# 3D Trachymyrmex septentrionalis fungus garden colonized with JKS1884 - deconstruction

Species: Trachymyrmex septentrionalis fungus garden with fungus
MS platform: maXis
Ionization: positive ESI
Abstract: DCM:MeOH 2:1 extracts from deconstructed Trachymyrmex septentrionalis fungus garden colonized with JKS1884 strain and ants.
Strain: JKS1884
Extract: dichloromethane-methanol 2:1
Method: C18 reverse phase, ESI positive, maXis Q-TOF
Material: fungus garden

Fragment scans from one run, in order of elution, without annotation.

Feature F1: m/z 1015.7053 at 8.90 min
1015.7068:100 927.6194:41 1013.6957:35 925.6014:33 536.6113:32 928.6193:32 885.5698:29 701.4631:21 797.4919:20 926.6009:20 773.4830:18 537.6191:18 685.3932:17 855.5892:16

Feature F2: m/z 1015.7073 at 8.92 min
1015.7037:100 1013.6901:63 536.6121:40 927.6143:39 885.5696:37 925.5977:36 797.4814:35 926.6119:30 928.6176:27 537.6174:24 725.4606:24 629.3634:21 741.4811:21 701.4609:21

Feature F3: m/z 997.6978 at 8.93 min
909.6054:100 997.7007:74 910.6099:57 335.2200:38 757.4835:32 797.5253:29 911.6147:28 891.5923:24 739.4758:21 727.4775:20 821.5157:19 597.3781:18 979.6868:17 796.5868:17

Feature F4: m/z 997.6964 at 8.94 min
909.6088:100 997.6985:82 910.6133:61 781.4875:37 757.4893:34 869.5759:33 335.2186:30 891.6014:26 851.5736:23 797.5266:22 821.5192:22 911.6194:21 758.4916:20 796.5878:20

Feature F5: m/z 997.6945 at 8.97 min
909.6028:100 997.6937:69 910.6078:58 757.4861:54 869.5806:49 870.5824:39 781.4946:38 907.5889:38 335.2157:36 727.4744:29 821.5157:27 685.4617:25 891.5953:25 517.3435:24

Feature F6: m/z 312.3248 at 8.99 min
312.3247:100 294.3134:14 295.3195:3 98.0982:2 97.1003:1 224.2405:1 95.0884:1 140.1445:1 96.0926:1 266.2878:1 214.2178:1 112.1147:1 310.3141:1

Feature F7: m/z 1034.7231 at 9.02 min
1034.7207:100 903.5836:58 770.4899:37 904.5881:35 589.3355:35 1030.6925:32 743.4700:31 873.6039:26 1031.6976:24 587.3472:23 771.4882:21 859.5916:19 769.4921:19 858.5743:18

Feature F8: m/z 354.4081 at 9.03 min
354.4076:100 102.0929:2 352.3558:2 116.1086:1 130.1242:1

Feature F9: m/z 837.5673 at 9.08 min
567.4171:100 568.4209:39 771.5696:25 804.5781:18 772.5707:12 429.3281:10 569.4273:10 805.5794:10 837.5779:10 600.4199:9 217.1573:9 361.2532:8 363.2653:7 511.3589:6

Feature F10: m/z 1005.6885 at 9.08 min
1005.6848:100 845.5753:32 917.5962:28 685.4561:24 811.5671:22 846.5682:21 699.4819:21 757.4800:17 971.6964:17 686.4642:16 627.4696:15 661.4613:14 795.5710:13 333.2017:13

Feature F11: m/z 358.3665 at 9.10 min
284.3293:100 282.3138:68 356.4154:20 285.3320:16 283.3164:14 355.4118:10

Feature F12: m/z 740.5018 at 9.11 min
647.4226:100 591.3589:78 535.2929:52 648.4290:41 592.3618:30 536.2999:22 583.3206:19 262.2542:18 639.3856:17 695.4359:15 479.2329:14 565.3061:14 649.4264:13 593.3640:12

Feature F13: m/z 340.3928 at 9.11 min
340.3923:100 338.3416:31 320.3253:4 109.1038:3 96.0847:2 102.0918:2 321.3364:2 145.1049:2 281.1533:2 300.3345:2 142.1205:2 149.1393:1 256.2738:1 282.3165:1

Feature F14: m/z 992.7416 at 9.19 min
261.2203:100 781.4918:98 739.4799:76 629.3677:73 869.5832:71 149.1332:71 557.3428:70 757.4824:69 135.1169:61 909.6049:58 851.5640:51 669.4020:51 605.3645:50 699.4472:49

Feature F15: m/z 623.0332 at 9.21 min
623.0341:100 620.7075:97 540.0063:86 477.9878:35 558.0177:30 393.9684:27 455.9852:24 413.9752:17 415.9719:16 475.9947:15 331.9509:12 541.0074:12 351.9568:9 621.4151:9

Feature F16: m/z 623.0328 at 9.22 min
623.0303:100 620.7058:97 540.0053:90 558.0141:34 477.9900:30 475.9924:21 455.9867:19 393.9713:14 413.9790:12 300.3246:12 541.0032:10 621.3955:9 415.9809:9 331.9522:8

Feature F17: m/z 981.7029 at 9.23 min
893.6117:100 894.6162:46 981.6985:37 805.5239:27 875.6032:25 741.4893:24 781.5204:21 876.6040:17 895.6178:17 806.5311:16 669.4673:15 764.5129:15 963.6954:14 723.4833:13

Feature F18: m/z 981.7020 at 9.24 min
893.6135:100 894.6188:54 981.7045:42 741.4885:37 875.5998:29 781.5222:26 805.5255:25 723.4854:22 669.4673:20 742.4943:18 780.5853:18 963.6864:18 876.6095:18 764.5189:17

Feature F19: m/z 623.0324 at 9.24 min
620.7068:100 623.0315:70 540.0065:62 477.9884:29 558.0181:24 393.9732:19 455.9870:17 475.9958:13 415.9731:12 541.0115:9 331.9545:9 413.9749:8 300.3217:7 351.9614:6

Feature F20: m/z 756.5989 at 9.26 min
276.2678:100 277.2712:19 300.2889:18 558.5233:13 259.2424:13 294.2785:13 396.3461:11 559.5264:7 576.5356:7 247.2410:5 560.5376:5

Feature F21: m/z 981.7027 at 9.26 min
893.6138:100 981.6980:52 741.4902:47 853.5862:47 894.6163:47 765.4989:30 742.4990:24 780.5908:23 875.5992:22 335.2182:21 723.4788:21 805.5202:20 317.2094:19 781.5272:19

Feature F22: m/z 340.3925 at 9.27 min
340.3922:100 338.3446:8 322.3478:2 149.1318:2 296.3223:1 266.0925:1

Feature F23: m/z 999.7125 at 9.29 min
911.6192:100 335.2172:76 999.7115:75 912.6340:59 741.4683:58 585.3722:50 613.3456:48 823.5361:48 893.6103:46 645.3924:42 727.4949:40 809.5102:38 433.2558:34 739.4728:33

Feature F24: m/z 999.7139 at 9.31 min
911.6190:100 912.6229:63 999.7084:61 823.5322:57 893.6099:45 824.5396:33 335.2176:28 727.4986:24 657.3932:22 757.4860:21 697.4351:21 669.3973:20 445.2526:20 739.4771:19

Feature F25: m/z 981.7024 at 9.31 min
853.5774:100 854.5851:70 891.5926:67 981.6958:62 741.4929:61 765.4927:52 893.6106:52 317.2096:51 739.4788:46 979.6818:43 835.5726:40 892.6068:39 725.4543:38 766.4986:36

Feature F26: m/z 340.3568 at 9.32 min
340.3555:100 338.3397:8 322.3449:5 112.1104:4 181.1723:4 161.1051:3 281.1664:3 235.1247:3 119.0854:3 166.1136:3

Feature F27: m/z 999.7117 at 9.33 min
911.6217:100 912.6277:61 999.7122:55 823.5341:33 893.6135:28 739.4763:19 335.2195:19 445.2554:17 894.6170:16 824.5354:16 727.4991:16 913.6317:16 605.3657:15 505.2761:15

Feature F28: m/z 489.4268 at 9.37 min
489.4266:100 487.4117:32 96.0930:2 149.0608:2 279.2705:2 443.1928:2 165.1280:2 487.3478:2 182.1535:2

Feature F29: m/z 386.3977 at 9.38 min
300.3265:100 282.3149:80 284.3296:79 368.3910:22 285.3314:20 283.3197:13 301.3261:10

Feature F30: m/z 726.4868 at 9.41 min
647.4147:100 648.4205:58 591.3594:43 535.2988:26 592.3690:17 649.4265:15 101.0756:9 119.0914:9 387.2335:8 495.2312:7 479.2289:7 489.3419:7 686.4445:7 273.1412:7

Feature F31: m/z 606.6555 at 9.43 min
606.6542:100 267.2668:10 352.3934:6 323.3280:5 604.6611:5 356.3826:4 268.2718:3 590.6520:3 295.2946:3 363.1681:3 284.3250:3 604.4897:3 394.3924:2 296.3232:2

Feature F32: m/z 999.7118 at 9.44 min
909.6083:100 743.4700:65 999.7106:60 871.5918:58 629.3683:56 997.6967:54 910.6108:45 589.3336:44 741.4580:43 837.5862:38 749.4976:37 911.6199:33 725.4838:30 630.3665:28

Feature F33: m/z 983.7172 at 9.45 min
895.6251:100 983.7162:100 896.6296:83 741.4886:49 501.3554:27 536.6205:27 877.6255:25 335.2155:25 723.4980:22 669.4648:22 966.6992:21 489.2842:21 724.4792:20 475.2627:19

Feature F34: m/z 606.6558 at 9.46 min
606.6537:100 296.3258:8 284.3270:6 328.3572:6 267.2698:6 323.3277:5 604.6815:5 495.2514:4 352.3941:4 297.3335:3 604.6404:3 282.3063:3 590.6464:2 97.1087:2

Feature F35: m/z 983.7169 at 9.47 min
895.6291:100 896.6266:63 983.7151:58 765.4924:22 853.5797:22 897.6343:22 877.6132:21 741.4874:21 965.7075:20 629.4071:19 743.5062:18 589.3671:18 723.4811:17 536.6049:17

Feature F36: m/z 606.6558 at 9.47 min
606.6536:100 323.3270:8 296.3308:8 267.2691:8 590.6572:5 284.3308:4 604.6437:4 140.1474:3 268.2752:3 324.3309:3 549.2988:3 493.2419:3 151.1461:3 352.3840:3

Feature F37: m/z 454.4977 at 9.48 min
300.3241:100 301.3257:20 282.3153:14 356.3870:7 384.4116:6

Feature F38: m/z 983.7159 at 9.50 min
983.7219:100 895.6284:94 741.4905:70 701.4593:60 853.5846:59 896.6361:56 854.5834:37 893.6151:37 855.5967:29 835.5650:29 766.4964:26 743.5020:25 765.4957:23 781.4913:22

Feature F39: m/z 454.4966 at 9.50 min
300.3253:100 301.3285:18 282.3181:12 356.3928:5

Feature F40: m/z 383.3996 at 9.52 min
282.3132:100 383.3988:98 340.3911:49 283.3176:26 340.3554:21 381.4268:18 381.3834:17 312.3254:15 341.3995:14 284.3282:13 342.3727:9 341.3678:8 297.2966:8 338.3848:7

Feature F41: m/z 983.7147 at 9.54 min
855.5988:100 983.7070:88 893.6090:81 981.6967:75 741.4895:65 853.5844:60 725.4602:58 895.6150:57 894.6127:56 701.4632:40 317.2072:39 856.5975:38 319.2249:37 837.5837:35

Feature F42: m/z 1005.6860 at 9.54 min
914.6385:100 913.6372:82 833.5733:69 1002.7360:66 1001.7252:64 673.4693:61 915.6462:55 687.4744:50 1005.6938:43 353.1593:38 834.5720:36 587.3478:35 517.2762:34 261.2197:30

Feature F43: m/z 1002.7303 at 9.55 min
913.6346:100 914.6398:45 1002.7284:42 181.0477:29 833.5750:21 915.6436:19 433.2487:18 505.2781:17 710.5068:16 729.4901:16 575.3522:16 673.4675:16 353.1552:15 265.1411:14

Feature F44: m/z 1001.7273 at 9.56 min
913.6337:100 1001.7239:89 914.6366:57 281.1350:35 181.0483:29 353.1568:26 741.4926:20 588.3599:20 729.4901:19 605.3664:19 265.1418:19 759.5027:19 915.6406:18 493.2751:17

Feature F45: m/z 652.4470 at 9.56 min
495.2657:100 551.3246:59 439.2023:28 496.2665:25 649.7396:24 552.3287:23 607.3870:20 608.3911:10 383.1393:9 440.2112:9 648.7371:8 650.7465:8 497.2735:6

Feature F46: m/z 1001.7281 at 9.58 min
913.6389:100 1001.7293:85 914.6400:69 629.3642:40 783.5021:34 353.1556:23 265.1421:21 784.4985:21 699.4457:20 915.6423:20 717.4537:19 871.5936:19 253.0672:19 281.1371:17

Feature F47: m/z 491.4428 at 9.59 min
491.4431:100 489.4235:28 363.7998:5 278.2352:4 381.8056:3 284.3318:3 140.1055:3 109.1001:3 97.0643:3 489.3723:3 114.1284:2

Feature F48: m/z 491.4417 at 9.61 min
491.4391:100 489.4173:17 336.8170:6 155.0874:5 163.0464:5 120.0861:4 488.3629:4 122.0992:4 365.2661:4 489.3169:4 428.3860:4 489.3591:4

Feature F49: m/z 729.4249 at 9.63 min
497.2773:100 498.2820:30 233.1535:23 201.1269:13 441.2176:11 499.2839:5 234.1555:5 175.1095:4

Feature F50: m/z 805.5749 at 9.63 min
772.5828:100 773.5930:66 568.4255:45 219.1746:41 511.3599:34 201.1285:25 805.5717:24 553.4060:22 512.3604:21 715.5149:20 569.4400:19 774.5776:19 305.1913:16 109.1028:16

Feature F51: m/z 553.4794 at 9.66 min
553.4791:100 550.6261:33 296.3297:26 551.6351:21 356.3881:14 300.3290:8 551.5864:8 297.3335:6 338.3770:5 282.2814:5 267.2625:4 268.2716:4 282.3215:3 310.3092:3

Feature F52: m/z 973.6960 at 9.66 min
885.6057:100 886.6105:62 973.7004:44 939.6913:24 253.0693:23 333.2059:20 461.3575:19 589.3982:18 575.3949:17 851.5867:17 629.4709:16 755.5656:16 902.7189:16 835.5895:15

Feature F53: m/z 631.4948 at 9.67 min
474.3117:100 530.3738:71 586.4356:40 475.3152:30 531.3783:25 418.2487:20 587.4399:16 419.2535:5 476.3182:5 532.3796:4

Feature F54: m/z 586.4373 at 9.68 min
474.3109:100 418.2495:50 530.3742:34 475.3153:32 362.1865:18 419.2534:14 531.3799:13 586.4378:9 306.1234:5

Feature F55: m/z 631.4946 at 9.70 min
474.3118:100 530.3766:62 586.4391:31 475.3147:28 418.2497:22 531.3787:19 587.4415:14 419.2479:5 476.3185:5 362.1878:4

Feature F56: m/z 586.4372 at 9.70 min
474.3110:100 418.2513:44 530.3685:36 475.3159:22 362.1880:19 419.2515:15 282.1634:9 306.1271:8 531.3734:7 532.3822:6 584.6091:5 342.2393:5 427.2514:5 324.2128:5

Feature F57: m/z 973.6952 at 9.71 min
885.6072:100 973.6964:77 886.6093:69 939.6940:25 701.5022:23 867.5933:23 333.2023:22 851.6007:20 787.5659:20 725.4963:19 461.3587:19 755.5737:19 335.2190:18 887.6147:18

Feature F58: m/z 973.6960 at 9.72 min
885.6082:100 886.6099:49 973.7012:44 813.5856:23 725.4954:22 461.3596:20 887.6146:19 827.6000:17 739.5148:15 701.4944:14 867.5991:13 755.5734:13 713.4961:13 629.4668:12

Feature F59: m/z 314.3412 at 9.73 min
282.3133:100 283.3200:22 226.2544:20 314.3420:16 254.2846:15 268.2976:11 227.2604:7 312.3588:7 170.1947:6 198.2286:5 255.1336:5 171.1952:5 212.2421:4 147.0454:4

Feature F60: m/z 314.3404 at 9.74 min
282.3136:100 283.3208:20 226.2550:12 244.2605:8 314.3393:8 268.3006:4 184.2053:4
